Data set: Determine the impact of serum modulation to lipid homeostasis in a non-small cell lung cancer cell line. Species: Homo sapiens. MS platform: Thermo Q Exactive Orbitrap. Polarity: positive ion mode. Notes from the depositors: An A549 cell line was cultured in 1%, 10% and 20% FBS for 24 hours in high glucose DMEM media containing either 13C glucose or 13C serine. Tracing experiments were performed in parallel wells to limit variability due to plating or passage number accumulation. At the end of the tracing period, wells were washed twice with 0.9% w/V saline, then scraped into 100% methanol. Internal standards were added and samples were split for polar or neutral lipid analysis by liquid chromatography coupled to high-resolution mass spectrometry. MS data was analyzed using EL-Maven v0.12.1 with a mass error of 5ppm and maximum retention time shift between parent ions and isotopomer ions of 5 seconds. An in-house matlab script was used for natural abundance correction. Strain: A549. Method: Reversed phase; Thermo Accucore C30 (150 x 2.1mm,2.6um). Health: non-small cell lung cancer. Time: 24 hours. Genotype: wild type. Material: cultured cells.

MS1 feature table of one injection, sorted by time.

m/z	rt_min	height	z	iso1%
909.545	17.84	2.0e5	-	-
794.650	17.84	1.5e5	-	-
810.277	17.84	1.3e5	-	-
924.267	17.84	1.2e5	-	-
777.575	17.85	5.6e5	-	-
782.610	17.85	4.3e5	1	59
785.619	17.85	2.9e5	-	-
912.615	17.85	2.3e5	-	-
913.618	17.85	2.2e5	-	-
501.382	17.85	1.6e5	-	-
590.562	17.85	1.4e5	-	-
630.191	17.85	1.4e5	-	-
625.518	17.86	9.0e5	1	42
355.069	17.86	8.4e5	-	-
779.581	17.86	7.4e5	-	-
776.570	17.86	5.8e5	-	-
805.321	17.86	5.1e5	-	-
786.623	17.86	4.6e5	-	-
791.527	17.86	3.9e5	-	-
775.569	17.86	3.7e5	-	-
819.700	17.86	2.5e5	-	-
525.273	17.86	2.3e5	-	-
628.527	17.86	2.3e5	-	-
832.238	17.86	1.9e5	-	-
780.585	17.87	9.4e5	-	-
778.576	17.87	7.9e5	-	-
809.667	17.87	5.4e5	-	-
774.565	17.87	3.7e5	-	-
592.569	17.87	2.6e5	-	-
594.574	17.87	2.3e5	-	-
759.336	17.87	1.8e5	-	-
796.658	17.87	1.8e5	-	-
911.236	17.87	1.5e5	-	-
781.587	17.88	8.3e5	1	71
808.663	17.88	3.2e5	-	-
509.503	17.88	2.8e5	-	-
579.123	17.88	1.6e5	-	-
549.487	17.88	1.5e5	-	-
825.550	17.88	1.5e5	-	-
336.310	17.88	1.3e5	-	-
415.126	17.89	2.8e5	-	-
908.236	17.90	5.2e5	1	69
638.606	17.90	3.9e5	1	44
550.217	17.90	1.8e5	-	-
811.673	17.91	6.1e5	1	60
815.687	17.91	5.4e5	1	48
810.670	17.91	3.4e5	-	-
810.577	17.91	2.9e5	-	-
810.500	17.91	2.0e5	-	-
859.591	17.91	1.4e5	-	-
833.239	17.91	1.4e5	-	-
783.558	17.92	9.9e5	-	-
820.583	17.92	3.0e5	-	-
823.594	17.92	2.4e5	-	-
620.565	17.93	4.9e5	1	47
812.556	17.93	2.0e5	-	-
814.560	17.93	2.0e5	-	-
807.569	17.94	3.7e5	-	-
765.537	17.95	4.1e5	-	-
797.587	17.95	2.3e5	1	79
856.582	17.95	2.1e5	-	-
820.604	17.95	1.9e5	-	-
382.279	17.95	1.6e5	-	-
843.629	17.96	7.3e5	1	69
842.625	17.96	5.1e5	-	-
727.558	17.96	2.4e5	-	-
477.477	17.96	1.6e5	-	-
845.636	17.97	1.1e6	1	71
725.570	17.97	9.8e5	-	-
762.527	17.97	9.2e5	1	47
799.595	17.97	7.5e5	-	-
854.666	17.97	5.4e5	-	-
788.543	17.97	4.5e5	1	61
791.552	17.97	3.4e5	-	-
738.503	17.97	3.0e5	-	-
801.600	17.97	2.7e5	-	-
737.531	17.97	2.5e5	-	-
805.574	17.97	2.1e5	-	-
463.129	17.97	2.0e5	-	-
688.198	17.97	1.8e5	-	-
343.294	17.97	1.5e5	-	-
726.573	17.98	8.7e5	-	-
741.622	17.98	3.0e5	1	57
601.519	17.98	1.3e5	-	-
812.542	17.98	5.5e5	1	52
796.584	17.98	5.2e5	-	-
742.311	17.98	1.5e5	-	-
855.670	17.99	5.8e5	1	26
736.528	17.99	4.7e5	-	-
225.042	17.99	2.9e5	-	-
745.636	17.99	2.6e5	-	-
419.314	17.99	1.8e5	-	-
341.108	18.00	5.6e5	-	-
636.496	18.00	3.4e5	-	-
822.599	18.00	2.5e5	-	-
360.323	18.00	2.1e5	-	-
699.514	18.00	2.0e5	-	-
739.539	18.00	1.9e5	-	-
682.289	18.01	9.9e5	1	23
704.590	18.01	7.2e5	-	-
1341.588	18.01	7.1e5	1	67
694.555	18.01	6.7e5	1	48
379.237	18.01	4.6e5	-	-
705.365	18.01	3.3e5	-	-
712.525	18.01	2.6e5	-	-
764.518	18.01	2.4e5	-	-
389.111	18.01	2.3e5	-	-
555.175	18.01	2.2e5	-	-
285.184	18.01	2.1e5	-	-
266.159	18.01	2.0e5	-	-
658.525	18.01	1.9e5	-	-
250.085	18.01	1.7e5	-	-
639.506	18.01	1.6e5	-	-
712.337	18.01	1.5e5	-	-
696.562	18.02	1.1e6	1	58
720.365	18.02	7.4e5	1	31
877.672	18.02	3.7e5	1	59
271.168	18.02	2.6e5	-	-
848.269	18.02	2.3e5	-	-
876.668	18.02	2.2e5	-	-
815.552	18.02	2.1e5	-	-
818.426	18.02	2.1e5	-	-
705.561	18.02	2.0e5	-	-
849.271	18.02	2.0e5	-	-
874.661	18.02	1.8e5	-	-
315.195	18.02	1.7e5	-	-
880.681	18.02	1.6e5	-	-
871.652	18.02	1.5e5	-	-
324.201	18.03	2.1e5	-	-
509.474	18.04	3.8e5	-	-
537.506	18.04	2.8e5	-	-
859.330	18.04	2.6e5	-	-
232.075	18.04	2.2e5	-	-
594.160	18.04	2.1e5	-	-
881.685	18.04	2.1e5	-	-
701.521	18.04	1.8e5	-	-
844.223	18.04	1.6e5	-	-
767.637	18.05	7.2e5	1	38
755.552	18.05	7.2e5	1	72
698.511	18.05	5.7e5	-	-
790.742	18.05	5.2e5	1	62
481.443	18.05	3.3e5	-	-
879.678	18.05	2.9e5	-	-
873.658	18.05	2.4e5	-	-
623.309	18.05	2.4e5	-	-
526.500	18.05	2.0e5	-	-
299.200	18.05	1.5e5	-	-
261.087	18.06	6.8e5	-	-
810.649	18.06	5.3e5	-	-
607.507	18.06	4.7e5	-	-
785.559	18.06	4.2e5	1	47
875.665	18.06	3.1e5	-	-
404.388	18.06	2.9e5	-	-
368.388	18.06	2.6e5	-	-
779.538	18.06	2.2e5	-	-
773.519	18.07	9.6e5	1	37
610.518	18.07	1.7e5	-	-
801.620	18.08	4.1e5	-	-
782.550	18.08	2.0e5	-	-
803.626	18.09	1.0e6	1	57
811.652	18.09	6.3e5	1	30
796.524	18.09	5.5e5	1	48
299.061	18.09	3.7e5	-	-
799.534	18.09	3.3e5	-	-
608.511	18.09	1.9e5	-	-
587.273	18.09	1.5e5	-	-
730.605	18.10	1.1e6	1	73
781.614	18.10	5.7e5	-	-
773.657	18.10	2.6e5	-	-
794.656	18.10	1.9e5	-	-
572.327	18.10	1.5e5	-	-
797.574	18.11	7.1e5	-	-
723.581	18.11	4.9e5	-	-
792.490	18.11	2.8e5	-	-
741.643	18.11	1.3e5	-	-
729.602	18.12	1.0e6	-	-
724.585	18.12	9.1e5	1	73
781.623	18.12	5.0e5	-	-
1339.780	18.12	4.9e5	1	79
826.613	18.12	2.6e5	-	-
770.587	18.13	8.5e5	-	-
794.565	18.13	7.1e5	-	-
722.578	18.13	6.5e5	-	-
745.584	18.13	5.4e5	-	-
731.491	18.13	2.9e5	-	-
559.423	18.13	2.5e5	-	-
667.448	18.13	2.2e5	-	-
251.046	18.13	1.7e5	-	-
782.617	18.14	7.4e5	-	-
873.621	18.14	3.9e5	1	48
1000.785	18.14	3.8e5	1	85
911.282	18.14	3.5e5	-	-
793.557	18.14	3.4e5	-	-
754.613	18.14	3.0e5	-	-
694.495	18.14	2.7e5	-	-
1347.880	18.14	2.6e5	1	114
439.202	18.14	2.5e5	-	-
1325.902	18.14	2.2e5	-	-
982.615	18.15	6.6e5	1	69
738.540	18.15	6.5e5	-	-
1370.956	18.15	4.6e5	1	107
779.617	18.15	4.3e5	-	-
744.580	18.15	4.2e5	-	-
646.581	18.15	4.1e5	-	-
789.560	18.15	2.5e5	-	-
703.213	18.15	2.2e5	-	-
397.146	18.15	2.2e5	-	-
650.643	18.15	2.2e5	-	-
555.175	18.15	1.8e5	-	-
525.273	18.15	1.5e5	-	-
835.621	18.16	1.0e6	1	47
495.265	18.16	7.2e5	1	36
721.506	18.16	6.0e5	-	-
798.577	18.16	3.6e5	-	-
726.462	18.16	3.3e5	1	56
712.337	18.16	1.6e5	-	-
701.409	18.17	8.7e5	1	44
736.542	18.17	4.8e5	1	59
670.186	18.17	3.5e5	-	-
815.576	18.17	2.9e5	-	-
909.617	18.17	2.3e5	-	-
804.589	18.17	2.2e5	-	-
704.522	18.18	1.0e6	1	44
736.527	18.18	5.6e5	1	53
778.577	18.18	4.2e5	-	-
827.616	18.18	3.2e5	-	-
714.541	18.18	3.0e5	-	-
739.542	18.18	3.0e5	-	-
906.605	18.18	2.7e5	-	-
625.518	18.18	6.1e5	1	44
788.556	18.18	5.1e5	-	-
822.599	18.18	4.6e5	1	47
795.567	18.18	4.1e5	1	43
776.571	18.18	3.0e5	-	-
810.501	18.18	1.9e5	-	-
788.519	18.19	8.3e5	1	53
825.610	18.19	4.6e5	-	-
777.575	18.19	3.2e5	-	-
707.530	18.19	2.7e5	-	-
700.586	18.20	1.0e6	-	-
699.582	18.20	6.8e5	-	-
698.579	18.20	6.3e5	-	-
814.572	18.20	5.7e5	-	-
610.613	18.20	3.0e5	1	50
445.119	18.20	1.6e5	-	-
721.656	18.21	6.1e5	1	24
568.534	18.21	2.9e5	-	-
832.581	18.21	2.3e5	-	-
708.547	18.21	2.0e5	-	-
580.602	18.22	4.0e5	1	42
521.503	18.22	3.4e5	-	-
684.545	18.23	3.2e5	-	-
683.541	18.23	2.9e5	-	-
696.493	18.23	2.4e5	-	-
849.289	18.23	2.1e5	-	-
690.564	18.23	2.0e5	-	-
896.255	18.23	1.7e5	-	-
668.618	18.23	1.6e5	-	-
677.521	18.24	6.3e5	1	54
686.551	18.24	4.1e5	-	-
685.548	18.24	3.4e5	-	-
563.576	18.24	2.4e5	-	-
891.299	18.25	7.0e5	1	38
687.555	18.25	4.5e5	1	69
691.567	18.25	3.0e5	-	-
809.589	18.25	2.8e5	-	-
1157.011	18.25	2.8e5	1	96
874.273	18.25	2.7e5	-	-
569.537	18.25	2.4e5	-	-
769.494	18.25	2.2e5	-	-
579.570	18.25	1.9e5	-	-
712.338	18.25	1.7e5	-	-
266.159	18.25	1.6e5	-	-
322.077	18.25	1.6e5	-	-
372.099	18.25	1.3e5	-	-
682.537	18.26	2.3e5	-	-
463.130	18.26	1.9e5	-	-
567.531	18.26	1.9e5	-	-
571.542	18.26	1.6e5	-	-
537.507	18.26	1.5e5	-	-
572.327	18.26	1.4e5	-	-
630.191	18.26	1.4e5	-	-
757.546	18.27	7.1e5	1	37
723.662	18.27	3.4e5	-	-
763.565	18.27	2.7e5	-	-
487.292	18.27	2.5e5	-	-
581.576	18.27	1.4e5	-	-
364.260	18.28	3.4e5	-	-
596.552	18.28	2.2e5	-	-
761.219	18.28	1.9e5	3	196
765.661	18.28	1.7e5	-	-
908.236	18.28	1.6e5	-	-
343.295	18.28	1.6e5	-	-
577.563	18.28	1.4e5	-	-
819.629	18.29	6.6e5	1	75
586.518	18.29	5.6e5	1	43
768.491	18.29	4.6e5	-	-
361.273	18.29	3.6e5	-	-
484.282	18.29	2.7e5	-	-
598.558	18.29	2.3e5	-	-
364.283	18.29	2.2e5	-	-
762.562	18.29	1.8e5	-	-
600.565	18.29	1.7e5	-	-
232.075	18.29	1.7e5	-	-
750.679	18.29	1.7e5	-	-
803.615	18.31	1.1e6	-	-
821.636	18.31	1.0e6	1	83
609.523	18.31	4.1e5	1	43
762.542	18.31	2.7e5	-	-
762.483	18.31	2.2e5	-	-
612.533	18.31	1.8e5	-	-
808.666	18.31	1.3e5	-	-
596.565	18.32	1.1e6	1	31
719.605	18.32	7.5e5	-	-
818.626	18.32	6.6e5	-	-
800.606	18.32	4.8e5	-	-
788.656	18.32	3.0e5	-	-
594.160	18.32	1.5e5	-	-
281.050	18.32	1.3e5	-	-
775.533	18.33	4.3e5	1	55
764.555	18.33	2.3e5	-	-
765.555	18.33	2.0e5	-	-
682.634	18.33	2.0e5	-	-
861.667	18.33	1.9e5	-	-
817.590	18.33	1.8e5	-	-
585.515	18.33	1.8e5	-	-
778.622	18.34	8.9e5	-	-
740.556	18.34	5.4e5	-	-
522.506	18.34	1.7e5	-	-
477.477	18.34	1.4e5	-	-
828.660	18.35	9.3e5	-	-
720.609	18.35	3.5e5	-	-
586.306	18.35	2.8e5	-	-
603.534	18.35	1.5e5	-	-
847.642	18.36	8.4e5	1	72
749.677	18.36	7.7e5	-	-
956.847	18.36	7.1e5	1	61
843.636	18.36	5.0e5	-	-
846.639	18.36	4.8e5	-	-
940.680	18.36	4.3e5	1	55
760.219	18.36	3.6e5	-	-
587.550	18.36	3.4e5	-	-
833.675	18.36	2.1e5	-	-
240.109	18.36	1.6e5	-	-
849.649	18.37	1.1e6	1	54
820.618	18.37	9.1e5	-	-
853.664	18.37	7.2e5	1	43
429.088	18.37	4.2e5	-	-
939.819	18.37	3.7e5	1	84
651.143	18.37	3.1e5	-	-
652.144	18.37	2.2e5	-	-
809.653	18.38	9.1e5	-	-
756.549	18.38	6.5e5	-	-
806.643	18.38	4.4e5	-	-
730.535	18.38	3.7e5	-	-
804.589	18.38	2.7e5	-	-
817.662	18.38	2.2e5	-	-
672.488	18.38	2.0e5	-	-
781.573	18.38	2.0e5	-	-
617.465	18.38	1.9e5	-	-
791.595	18.38	5.3e5	-	-
845.636	18.38	3.9e5	-	-
790.590	18.38	3.1e5	-	-
844.637	18.38	2.4e5	-	-
811.660	18.39	9.1e5	-	-
982.255	18.39	3.1e5	-	-
548.552	18.39	2.7e5	-	-
813.647	18.39	2.5e5	-	-
806.603	18.39	2.2e5	-	-
822.620	18.39	1.9e5	-	-
665.581	18.39	1.9e5	-	-
807.647	18.40	8.6e5	-	-
689.195	18.40	7.5e5	1	33
813.667	18.40	6.7e5	1	33
984.254	18.40	2.7e5	-	-
534.554	18.40	2.3e5	-	-
528.534	18.40	2.0e5	-	-
520.507	18.41	5.4e5	-	-
715.578	18.41	2.6e5	-	-
911.620	18.41	2.5e5	-	-
552.563	18.41	2.5e5	-	-
538.518	18.42	8.5e5	1	42
906.603	18.42	6.2e5	1	42
810.657	18.42	4.8e5	-	-
867.647	18.42	4.1e5	-	-
1166.913	18.42	3.7e5	2	87
551.561	18.42	1.4e5	-	-
211.100	18.42	1.3e5	-	-
703.536	18.43	8.3e5	1	41
713.569	18.43	3.3e5	-	-
909.613	18.43	3.2e5	-	-
777.090	18.43	2.7e5	-	-
532.548	18.43	2.4e5	-	-
220.838	18.43	2.4e5	-	-
808.650	18.44	5.5e5	-	-
778.096	18.44	4.4e5	-	-
812.664	18.44	3.6e5	-	-
1168.417	18.44	3.4e5	-	-
1170.422	18.44	2.7e5	2	106
1163.399	18.44	2.5e5	-	-
